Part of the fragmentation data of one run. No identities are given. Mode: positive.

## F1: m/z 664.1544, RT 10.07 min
81.030: 43
87.044: 45
99.080: 35
101.096: 32
117.090: 100
175.134: 44
186.122: 57
215.145: 37
267.179: 38
273.187: 33
302.211: 36
305.875: 36
306.209: 30
331.231: 31
389.253: 39
409.265: 43
438.295: 39
447.294: 81
467.309: 56
496.331: 36
505.338: 46
563.377: 38

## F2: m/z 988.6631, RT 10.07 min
87.044: 9
99.081: 3
117.090: 3
203.128: 2
255.156: 2
447.293: 3
563.381: 3
621.420: 2
679.447: 2
737.503: 4
795.539: 4
796.547: 2
853.588: 4
965.649: 6
966.162: 5
966.669: 3
984.741: 3
985.236: 3
986.186: 23
986.686: 30
986.962: 2
988.663: 100

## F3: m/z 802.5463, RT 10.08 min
87.043: 22
197.119: 11
233.177: 9
337.102: 8
363.254: 8
429.279: 8
495.330: 10
618.900: 11
783.531: 35
783.868: 42
784.224: 25
784.545: 17
795.899: 8
799.235: 12
799.461: 9
799.514: 9
799.588: 18
799.888: 11
800.559: 25
800.644: 9
800.888: 41
802.552: 100

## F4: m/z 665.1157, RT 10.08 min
99.081: 55
117.090: 100
157.121: 49
175.132: 48
186.125: 68
215.145: 66
233.176: 44
247.828: 36
267.179: 74
305.870: 43
325.220: 58
380.250: 38
389.253: 49
438.292: 46
447.292: 51
467.813: 47
505.331: 43
525.359: 36
563.376: 54
621.418: 72
663.458: 39
665.114: 43

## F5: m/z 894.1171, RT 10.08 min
87.044: 8
155.099: 6
157.099: 6
157.120: 8
233.178: 6
265.177: 8
375.244: 6
493.331: 6
507.387: 6
641.450: 10
662.609: 6
668.448: 6
748.521: 6
784.224: 7
813.888: 7
840.562: 6
841.585: 6
842.261: 8
889.305: 6
891.118: 8
891.656: 34
894.122: 100

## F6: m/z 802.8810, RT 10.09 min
87.044: 10
117.090: 12
175.132: 7
186.129: 7
189.069: 5
538.064: 6
684.986: 7
719.488: 6
731.541: 5
783.540: 13
783.870: 21
784.204: 10
784.537: 8
795.564: 8
799.595: 9
800.248: 5
800.546: 18
800.886: 33
800.957: 10
801.046: 10
801.212: 23
802.884: 100

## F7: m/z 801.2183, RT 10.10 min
87.043: 48
99.080: 28
101.100: 27
117.093: 24
175.132: 55
394.252: 25
429.293: 29
457.292: 24
505.345: 33
777.942: 26
783.537: 39
783.885: 100
784.549: 35
795.541: 33
797.582: 28
797.639: 38
798.202: 27
798.870: 39
798.908: 35
799.241: 55
799.530: 37
799.581: 26

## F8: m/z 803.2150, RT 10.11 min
81.030: 7
87.042: 8
117.093: 8
175.128: 8
200.123: 20
233.174: 7
325.219: 9
466.294: 8
735.478: 8
783.541: 24
783.814: 9
783.882: 20
784.206: 32
784.539: 13
787.201: 12
799.589: 7
800.548: 35
800.883: 46
801.221: 22
801.559: 22
801.645: 12
803.214: 100

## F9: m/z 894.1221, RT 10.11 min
87.042: 12
157.120: 24
159.136: 11
175.856: 8
244.158: 9
337.099: 17
465.313: 8
612.411: 15
613.404: 11
641.456: 8
682.116: 8
733.637: 9
783.533: 11
783.875: 16
841.589: 10
869.570: 8
879.013: 8
883.607: 11
891.149: 29
891.630: 27
892.151: 20
894.119: 100

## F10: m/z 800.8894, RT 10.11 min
87.043: 94
101.096: 27
284.713: 25
337.111: 27
350.911: 26
389.247: 32
503.335: 25
553.368: 23
719.990: 32
728.523: 22
731.558: 26
783.543: 60
783.888: 51
784.200: 40
785.122: 24
797.553: 49
797.588: 58
797.899: 25
798.567: 24
798.891: 47
799.225: 27
800.886: 100

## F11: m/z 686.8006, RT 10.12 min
81.033: 16
87.044: 7
176.144: 8
186.129: 13
215.146: 10
273.188: 9
277.178: 6
389.246: 6
467.319: 8
497.092: 6
512.694: 8
529.732: 6
621.414: 12
643.453: 6
667.449: 22
667.804: 12
668.125: 9
683.443: 7
683.551: 8
684.958: 11
685.090: 7
686.804: 100

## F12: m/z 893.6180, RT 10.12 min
87.044: 9
88.047: 5
157.122: 10
175.131: 6
179.113: 6
200.121: 10
235.164: 5
261.182: 6
279.162: 6
613.391: 5
783.882: 5
784.206: 8
815.066: 5
841.616: 5
842.910: 5
873.596: 5
889.571: 5
890.630: 5
890.682: 9
891.145: 19
891.648: 17
893.621: 100

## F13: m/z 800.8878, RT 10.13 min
81.031: 30
87.045: 61
101.069: 17
117.090: 32
186.123: 19
247.811: 16
438.276: 15
447.289: 19
467.305: 24
496.318: 15
612.912: 18
737.503: 21
758.735: 15
783.839: 17
784.204: 21
786.854: 17
796.777: 19
797.530: 22
797.623: 17
798.543: 21
799.256: 20
800.887: 100

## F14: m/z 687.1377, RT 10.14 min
81.029: 5
117.091: 6
215.141: 9
230.146: 6
244.163: 6
267.183: 8
281.100: 4
424.244: 4
429.282: 7
447.306: 4
667.451: 15
667.788: 11
668.122: 7
668.451: 5
683.442: 5
683.949: 7
684.462: 9
684.526: 5
684.959: 4
685.144: 7
685.438: 100
687.135: 98

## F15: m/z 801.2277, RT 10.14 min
87.043: 58
101.070: 40
200.120: 31
233.177: 31
255.156: 28
273.188: 31
337.101: 38
409.266: 60
496.336: 31
525.858: 34
680.493: 28
783.555: 54
783.876: 44
787.242: 27
792.575: 32
795.544: 54
798.545: 41
798.894: 57
799.224: 78
799.469: 29
799.619: 70
801.229: 100

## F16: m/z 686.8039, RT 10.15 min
81.033: 3
99.081: 4
117.091: 9
175.134: 7
186.122: 5
215.146: 6
233.170: 9
244.163: 5
264.178: 4
286.178: 4
306.209: 4
331.230: 3
389.244: 4
447.289: 4
525.860: 3
667.452: 4
667.788: 11
668.130: 5
683.838: 3
684.471: 6
685.154: 7
686.802: 100

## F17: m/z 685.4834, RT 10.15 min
81.029: 59
101.094: 48
117.088: 100
157.121: 49
176.124: 37
233.174: 87
243.174: 41
247.826: 48
267.179: 54
272.184: 40
326.223: 37
341.192: 40
342.218: 48
467.298: 52
503.327: 42
559.399: 43
583.394: 75
621.412: 42
671.440: 37
680.151: 63
682.975: 42
683.455: 55

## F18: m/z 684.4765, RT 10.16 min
81.031: 62
87.044: 44
115.073: 53
117.091: 77
157.125: 44
175.134: 44
186.125: 55
233.172: 60
255.155: 59
306.201: 39
337.103: 37
338.103: 37
365.136: 100
366.141: 71
367.142: 33
466.296: 33
487.328: 42
680.969: 33
681.219: 50
681.458: 65
681.506: 32
682.813: 42

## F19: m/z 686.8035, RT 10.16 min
87.044: 4
101.097: 3
115.077: 3
117.091: 8
175.132: 6
186.119: 6
215.143: 3
247.826: 3
286.859: 6
302.201: 5
325.222: 4
563.387: 3
616.575: 3
619.394: 3
667.788: 5
668.133: 3
679.808: 3
684.476: 6
684.514: 4
684.797: 4
685.142: 7
686.802: 100

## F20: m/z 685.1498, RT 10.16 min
87.045: 100
115.076: 37
117.089: 95
157.121: 56
175.133: 45
186.125: 86
244.165: 33
273.186: 66
306.210: 41
323.917: 31
325.230: 40
342.239: 31
371.244: 30
456.720: 30
553.358: 31
621.410: 41
661.442: 29
679.456: 47
683.453: 42
683.565: 33
685.149: 73

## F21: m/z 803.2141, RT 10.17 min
87.043: 28
175.130: 10
273.182: 10
325.220: 7
337.101: 14
493.404: 6
783.567: 7
783.870: 13
784.178: 7
784.226: 6
795.543: 8
799.478: 7
799.510: 8
799.609: 8
800.541: 24
800.670: 7
800.756: 6
800.888: 38
801.223: 37
801.561: 16
801.643: 8
803.220: 100

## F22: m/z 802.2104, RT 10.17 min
81.029: 12
87.044: 20
101.082: 8
117.090: 15
203.129: 8
229.145: 10
244.161: 7
252.175: 7
267.181: 8
271.173: 8
337.105: 12
670.459: 9
737.501: 7
783.538: 23
783.876: 15
784.221: 12
784.545: 8
799.537: 11
799.642: 21
800.553: 57
800.612: 16
802.208: 100

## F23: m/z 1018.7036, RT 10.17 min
83.077: 4
175.132: 4
273.182: 4
357.203: 5
365.143: 6
371.236: 7
418.254: 5
453.335: 4
472.337: 4
667.455: 4
875.093: 4
989.171: 6
989.664: 8
990.175: 4
994.684: 6
995.161: 4
995.683: 4
1015.193: 12
1015.697: 13
1016.230: 19
1016.711: 17
1018.703: 100

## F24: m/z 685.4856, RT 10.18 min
81.032: 48
87.046: 47
99.078: 35
115.076: 33
117.091: 100
157.105: 48
175.132: 81
186.121: 92
215.144: 58
233.176: 38
244.167: 53
248.163: 34
267.182: 48
367.144: 33
409.260: 28
447.292: 50
545.370: 28
554.352: 28
679.814: 35
683.933: 35

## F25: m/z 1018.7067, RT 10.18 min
87.041: 10
283.170: 3
361.246: 3
388.239: 3
426.279: 3
445.326: 3
448.301: 4
621.416: 4
677.448: 3
708.483: 3
795.556: 4
990.672: 4
995.174: 5
997.694: 4
1014.751: 4
1015.190: 4
1015.706: 13
1015.838: 4
1016.227: 20
1016.723: 14
1017.068: 3
1018.707: 100

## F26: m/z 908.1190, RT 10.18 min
87.042: 6
99.079: 8
226.950: 13
337.096: 9
470.369: 7
595.391: 9
597.409: 7
599.422: 7
685.470: 7
817.571: 7
863.561: 8
884.617: 9
885.111: 16
885.616: 16
903.647: 9
904.598: 8
904.656: 14
905.144: 28
905.634: 19
905.709: 8
906.145: 8
908.120: 100

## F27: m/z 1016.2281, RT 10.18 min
115.074: 50
117.093: 45
175.135: 31
185.116: 21
203.123: 33
209.155: 19
539.644: 22
621.407: 23
679.450: 22
686.839: 24
739.464: 20
803.578: 19
851.562: 26
878.204: 21
882.627: 26
994.667: 19
995.191: 52
995.677: 21
996.655: 22
1009.978: 20
1013.241: 28
1016.226: 100

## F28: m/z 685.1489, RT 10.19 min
81.031: 48
87.045: 23
117.090: 100
186.122: 55
200.123: 35
215.150: 17
233.173: 54
244.166: 27
248.160: 29
273.169: 18
305.878: 26
325.215: 28
337.103: 23
365.134: 22
380.246: 19
389.251: 20
438.287: 18
667.788: 18
679.473: 34
680.152: 35
683.437: 18
685.147: 73

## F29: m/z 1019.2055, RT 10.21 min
87.044: 3
117.090: 5
175.131: 2
186.127: 4
203.125: 4
337.107: 2
389.259: 2
679.459: 3
969.653: 4
994.679: 3
995.188: 5
995.670: 4
1015.207: 16
1015.718: 17
1016.223: 26
1016.736: 22
1017.008: 3
1017.237: 15
1017.570: 3
1017.601: 4
1017.689: 72
1019.205: 100

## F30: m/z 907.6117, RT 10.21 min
157.122: 6
158.129: 4
337.108: 5
372.745: 5
467.822: 5
611.368: 6
620.864: 4
728.496: 6
863.563: 10
864.560: 5
864.604: 5
885.099: 4
903.627: 12
903.721: 6
904.137: 6
904.638: 9
904.957: 9
905.153: 20
905.573: 6
905.656: 25
905.939: 4
907.615: 100

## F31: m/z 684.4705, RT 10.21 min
81.031: 31
87.042: 81
117.091: 87
175.136: 44
215.150: 38
233.177: 68
244.171: 42
247.830: 49
255.162: 29
267.181: 44
273.186: 56
302.203: 50
337.102: 33
365.140: 42
366.138: 48
367.138: 44
505.340: 42
563.386: 46
679.481: 50
680.476: 36
681.225: 29
684.475: 100

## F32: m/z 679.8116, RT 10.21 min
81.032: 3
87.043: 3
115.075: 3
117.091: 7
157.121: 5
175.130: 3
186.127: 3
197.116: 3
267.179: 3
273.186: 4
325.222: 3
331.232: 3
337.103: 59
338.107: 9
359.213: 3
365.136: 100
366.139: 29
383.139: 3
496.335: 3
663.451: 3
676.778: 3
677.408: 18

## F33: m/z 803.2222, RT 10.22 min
87.043: 7
99.080: 7
117.091: 7
233.175: 4
267.169: 3
305.872: 5
438.282: 5
467.307: 4
496.834: 3
525.851: 4
783.534: 4
783.865: 4
784.211: 3
784.550: 4
795.554: 4
799.909: 4
800.560: 16
800.893: 18
801.231: 28
801.476: 4
801.562: 20
803.219: 100

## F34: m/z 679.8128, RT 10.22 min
81.031: 3
87.045: 4
117.090: 7
175.134: 2
186.126: 3
206.140: 3
255.160: 3
273.184: 2
337.103: 47
338.107: 10
365.136: 100
366.140: 28
367.144: 5
380.234: 3
429.277: 3
447.290: 3
621.434: 3
631.411: 4
676.116: 4
676.786: 4
677.135: 4
677.407: 24

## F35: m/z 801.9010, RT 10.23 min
87.043: 100
117.091: 70
157.124: 54
175.135: 61
203.130: 40
381.938: 41
429.288: 44
467.314: 45
554.364: 39
621.429: 44
641.438: 39
755.004: 38
783.551: 56
783.885: 45
784.211: 95
795.542: 63
799.572: 49
799.632: 90
799.884: 42
800.250: 70

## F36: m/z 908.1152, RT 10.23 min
106.054: 4
224.168: 6
264.180: 6
304.204: 5
387.237: 7
418.700: 4
572.469: 4
595.381: 6
847.407: 4
861.209: 7
863.568: 5
879.174: 5
884.621: 7
885.120: 9
903.625: 8
904.124: 4
905.077: 6
905.141: 25
905.635: 21
906.142: 8
906.560: 6
908.120: 100

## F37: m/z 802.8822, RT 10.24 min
87.043: 7
99.077: 4
101.097: 4
117.090: 6
203.128: 4
383.258: 6
448.294: 4
525.353: 4
554.375: 6
737.500: 4
783.543: 6
784.208: 5
795.578: 5
799.558: 6
799.589: 6
799.912: 6
800.264: 4
800.553: 19
800.891: 29
801.085: 6
801.225: 34
802.882: 100

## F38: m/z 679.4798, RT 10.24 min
87.045: 4
99.081: 3
117.092: 4
157.106: 4
157.119: 4
175.131: 5
186.121: 3
233.178: 3
267.176: 4
273.189: 5
291.223: 4
325.220: 3
337.105: 57
338.110: 13
365.135: 100
366.137: 16
389.247: 4
607.400: 3
663.458: 3
676.788: 9
677.410: 26
679.471: 7

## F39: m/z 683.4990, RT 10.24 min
81.031: 81
87.042: 43
99.080: 34
117.090: 45
186.127: 24
233.177: 30
302.205: 36
313.199: 27
337.105: 52
338.109: 62
365.134: 100
366.143: 97
367.136: 28
371.243: 29
447.289: 30
505.329: 22
551.330: 23
664.461: 24
679.459: 32
680.466: 37
680.718: 34
680.958: 31

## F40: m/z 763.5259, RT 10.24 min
87.044: 5
99.085: 3
101.043: 5
101.071: 100
102.070: 4
157.093: 3
200.117: 3
215.145: 3
273.285: 3
338.101: 3
409.799: 3
473.972: 3
686.816: 3
687.491: 3
710.512: 4
740.009: 3
759.608: 5
759.658: 4
760.539: 3
760.658: 4
761.576: 3
761.879: 4

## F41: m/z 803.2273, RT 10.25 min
87.044: 8
117.092: 4
175.136: 7
306.210: 4
409.768: 4
438.292: 5
467.300: 5
505.334: 4
554.873: 5
583.892: 4
679.460: 4
737.509: 5
783.876: 6
784.226: 6
795.536: 6
800.260: 4
800.551: 21
800.894: 20
801.232: 19
801.568: 20
801.631: 4
803.223: 100

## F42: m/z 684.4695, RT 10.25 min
81.032: 40
87.044: 90
99.081: 40
117.089: 100
175.132: 98
186.122: 62
247.832: 62
267.177: 76
273.189: 41
291.215: 38
325.219: 48
365.139: 39
367.143: 38
389.247: 43
438.284: 37
447.291: 62
496.829: 43
505.339: 37
621.420: 43
664.455: 52
679.459: 52
684.471: 88

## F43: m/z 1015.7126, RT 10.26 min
87.044: 43
99.083: 18
291.214: 10
295.145: 9
372.239: 10
389.251: 12
505.335: 9
622.417: 12
679.455: 14
680.473: 11
853.596: 20
889.109: 9
930.631: 12
994.695: 30
995.184: 42
995.676: 25
1011.178: 12
1012.719: 18
1012.787: 10
1013.217: 16
1013.749: 20
1015.708: 100

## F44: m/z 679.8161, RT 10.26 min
81.031: 5
99.079: 4
117.090: 7
175.133: 5
247.834: 5
331.211: 4
337.106: 36
338.109: 8
365.135: 100
366.140: 21
383.135: 4
384.142: 4
438.284: 4
439.205: 6
495.264: 8
496.269: 4
551.331: 8
607.393: 7
608.384: 4
663.457: 18
664.460: 5
677.408: 21

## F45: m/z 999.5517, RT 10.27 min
337.104: 100
338.107: 18
339.107: 3
685.435: 16
686.438: 7

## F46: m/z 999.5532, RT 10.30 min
337.104: 100
338.109: 17
339.112: 3
685.435: 15
686.442: 8

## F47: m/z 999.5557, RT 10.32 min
337.105: 100
338.108: 19
339.112: 2
685.437: 21
686.441: 6

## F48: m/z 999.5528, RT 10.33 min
337.104: 100
338.107: 22
339.109: 3
685.435: 21
686.442: 7
687.433: 2

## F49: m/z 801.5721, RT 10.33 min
87.044: 30
117.091: 23
157.123: 23
175.136: 19
233.173: 19
247.831: 14
389.248: 20
409.269: 14
438.283: 19
447.295: 23
467.310: 29
496.330: 16
554.375: 18
583.393: 15
603.404: 14
612.410: 16
641.447: 20
795.546: 25
796.561: 21
799.628: 20
799.917: 26
801.568: 100

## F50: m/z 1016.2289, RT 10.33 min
87.044: 44
115.074: 16
331.210: 16
355.290: 12
389.252: 17
505.336: 12
621.420: 26
622.422: 14
679.479: 13
737.503: 19
738.508: 25
795.556: 14
853.554: 13
854.596: 17
911.628: 17
994.677: 18
995.176: 24
995.677: 28
1012.747: 17
1013.234: 16
1013.734: 23
1016.220: 100

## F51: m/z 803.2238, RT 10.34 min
87.041: 3
99.079: 2
101.097: 3
117.091: 3
157.120: 3
175.132: 3
186.124: 4
233.169: 2
244.166: 3
273.185: 2
409.273: 3
467.308: 2
496.344: 2
525.353: 2
795.552: 3
799.932: 2
800.240: 3
800.561: 5
800.877: 6
801.237: 21
801.571: 21
803.225: 100

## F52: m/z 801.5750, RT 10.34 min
81.032: 18
99.082: 28
117.090: 50
306.202: 19
325.217: 24
380.255: 24
389.259: 22
438.283: 20
467.306: 31
505.350: 19
525.358: 22
612.414: 20
621.418: 20
641.431: 20
641.937: 19
679.455: 25
737.515: 21
795.539: 24
796.543: 26
799.564: 26
800.052: 19
801.581: 100

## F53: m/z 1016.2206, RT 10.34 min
87.044: 71
99.080: 33
117.090: 28
417.253: 17
447.296: 36
505.330: 23
621.415: 25
679.467: 38
737.498: 23
795.534: 23
796.548: 18
853.582: 21
911.626: 20
912.635: 41
931.626: 16
971.699: 16
994.688: 28
995.199: 30
1012.706: 21
1014.250: 29
1014.321: 17
1016.220: 100

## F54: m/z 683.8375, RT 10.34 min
81.032: 48
87.044: 40
117.091: 52
186.125: 41
247.830: 41
305.871: 54
337.104: 40
365.138: 100
366.139: 59
389.250: 44
409.269: 52
438.288: 42
447.296: 68
467.816: 48
495.263: 69
505.330: 42
551.332: 52
607.389: 48
663.454: 75
664.454: 68
679.459: 64
680.462: 53

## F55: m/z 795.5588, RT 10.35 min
99.079: 32
101.097: 13
117.091: 24
157.125: 16
175.133: 19
325.220: 16
389.258: 21
438.287: 18
447.302: 31
467.311: 16
467.816: 34
496.321: 14
505.339: 21
525.351: 16
583.913: 14
621.419: 18
737.510: 20
747.481: 13
792.538: 14
793.213: 18
793.485: 100
793.535: 52

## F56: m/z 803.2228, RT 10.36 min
99.082: 4
117.090: 3
233.173: 3
305.867: 3
363.912: 3
389.243: 3
409.264: 3
438.287: 4
496.325: 5
505.335: 3
525.357: 3
554.374: 3
563.370: 3
679.462: 3
737.509: 3
795.907: 3
796.549: 3
800.546: 6
800.894: 5
801.234: 13
801.568: 21
803.222: 100

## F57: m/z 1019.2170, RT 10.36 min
87.043: 5
186.120: 1
505.337: 2
563.360: 3
621.411: 3
679.466: 4
680.462: 2
737.513: 2
738.498: 2
795.557: 3
854.591: 2
911.633: 2
912.653: 1
995.191: 2
995.667: 2
1015.197: 3
1015.696: 5
1016.217: 10
1016.726: 11
1017.227: 5
1017.685: 22
1019.209: 100

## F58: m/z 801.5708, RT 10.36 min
99.080: 25
117.090: 32
175.129: 37
186.124: 32
273.182: 29
286.860: 35
344.903: 37
360.246: 27
380.244: 31
438.288: 35
447.300: 27
496.332: 42
525.351: 55
525.851: 29
554.374: 27
563.372: 25
612.402: 33
621.413: 29
661.456: 28
795.546: 42
799.563: 38
801.569: 100

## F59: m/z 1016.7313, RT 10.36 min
81.031: 17
175.135: 19
206.143: 11
234.175: 11
447.296: 17
505.337: 18
506.334: 10
621.426: 13
679.453: 18
680.462: 18
737.498: 27
795.543: 28
853.596: 25
911.628: 20
912.629: 16
969.687: 14
970.670: 11
994.667: 42
995.180: 19
1014.255: 19
1015.201: 55
1016.720: 100

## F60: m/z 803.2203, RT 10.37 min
99.079: 3
117.090: 3
175.130: 2
186.122: 3
325.219: 3
364.250: 2
383.263: 2
467.297: 2
467.815: 2
496.327: 2
525.353: 2
554.380: 2
563.379: 3
621.418: 2
795.553: 4
796.554: 2
799.596: 2
800.571: 3
800.889: 3
801.232: 19
801.566: 19
803.219: 100

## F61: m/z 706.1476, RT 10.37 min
99.083: 3
117.087: 4
248.838: 3
255.152: 4
302.720: 6
337.104: 8
363.924: 4
365.135: 100
366.139: 19
524.371: 4
686.801: 13
687.110: 8
687.144: 7
687.438: 5
687.473: 6
702.410: 3
702.512: 5
703.008: 4
704.142: 5
704.468: 8
704.576: 4
706.138: 36

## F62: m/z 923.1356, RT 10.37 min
247.930: 11
339.933: 11
677.981: 10
685.436: 21
789.980: 13
844.039: 10
845.092: 11
848.860: 12
899.962: 13
900.287: 9
918.961: 19
919.290: 14
919.348: 13
919.569: 12
919.661: 9
919.721: 14
919.977: 17
920.149: 19
920.275: 11
920.667: 28
921.605: 23
923.137: 100

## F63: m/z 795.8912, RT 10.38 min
101.095: 17
117.089: 25
175.133: 30
186.127: 20
233.174: 16
267.173: 15
325.219: 15
409.262: 19
438.282: 24
447.293: 20
467.310: 21
496.325: 25
525.341: 29
554.368: 28
554.856: 16
583.394: 16
641.433: 16
679.465: 22
737.500: 22
738.505: 17
747.480: 22
793.493: 100

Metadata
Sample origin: Homo sapiens
MS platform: maXis
Preparation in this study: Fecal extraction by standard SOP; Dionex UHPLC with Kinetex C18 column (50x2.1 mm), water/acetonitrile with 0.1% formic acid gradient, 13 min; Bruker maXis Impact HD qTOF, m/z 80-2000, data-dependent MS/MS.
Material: feces
Project: Danone fermentation study
Repository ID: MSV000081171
